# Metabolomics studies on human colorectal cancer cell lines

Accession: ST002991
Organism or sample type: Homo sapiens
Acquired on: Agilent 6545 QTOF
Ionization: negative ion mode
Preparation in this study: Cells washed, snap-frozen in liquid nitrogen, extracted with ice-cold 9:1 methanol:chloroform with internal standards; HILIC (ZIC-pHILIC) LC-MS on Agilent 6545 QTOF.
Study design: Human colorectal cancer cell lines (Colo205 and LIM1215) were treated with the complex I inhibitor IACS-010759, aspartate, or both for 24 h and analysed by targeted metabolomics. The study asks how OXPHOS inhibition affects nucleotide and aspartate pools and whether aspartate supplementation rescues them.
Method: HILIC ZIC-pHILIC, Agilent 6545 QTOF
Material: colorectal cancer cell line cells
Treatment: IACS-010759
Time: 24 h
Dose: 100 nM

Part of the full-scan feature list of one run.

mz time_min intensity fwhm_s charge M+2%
466.307 3.26 3.2e3 21 - -
880.602 3.26 3.2e3 43 - -
917.603 3.26 3.0e3 16 - -
895.577 3.26 2.8e3 23 1 -
543.439 3.26 2.3e3 15 - -
824.559 3.26 2.0e3 14 - -
181.006 3.27 4.4e3 102 - -
475.313 3.27 3.1e3 20 - -
872.607 3.27 2.7e3 18 - -
787.532 3.29 9.7e3 27 - -
777.555 3.29 5.1e3 42 - -
813.546 3.29 4.0e3 26 - -
719.483 3.29 4.0e3 14 - -
1192.770 3.29 3.6e3 15 - -
871.578 3.29 3.4e3 7 - -
637.531 3.29 3.2e3 20 - -
309.243 3.29 3.2e3 15 - -
831.501 3.29 2.8e3 22 - -
645.477 3.29 2.5e3 6 - -
643.430 3.29 2.4e3 16 - -
994.933 3.29 2.2e3 25 - -
737.486 3.29 2.1e3 11 - -
870.587 3.30 4.9e3 24 - -
635.487 3.30 3.6e3 17 - -
663.517 3.30 3.0e3 20 - -
806.487 3.30 2.9e3 11 - -
267.231 3.30 2.6e3 14 - -
832.502 3.30 2.5e3 6 - -
411.345 3.30 2.4e3 10 - -
873.543 3.30 2.1e3 5 - -
421.225 3.31 8.4e3 32 1 -
673.485 3.31 7.3e3 27 - -
644.596 3.31 6.6e3 22 - -
802.560 3.31 5.4e3 43 1 -
395.243 3.31 5.3e3 19 - -
845.571 3.31 5.2e3 30 - -
816.556 3.31 5.1e3 43 - -
421.250 3.31 5.0e3 42 - -
890.588 3.31 4.1e3 5 - -
664.623 3.31 3.0e3 23 - -
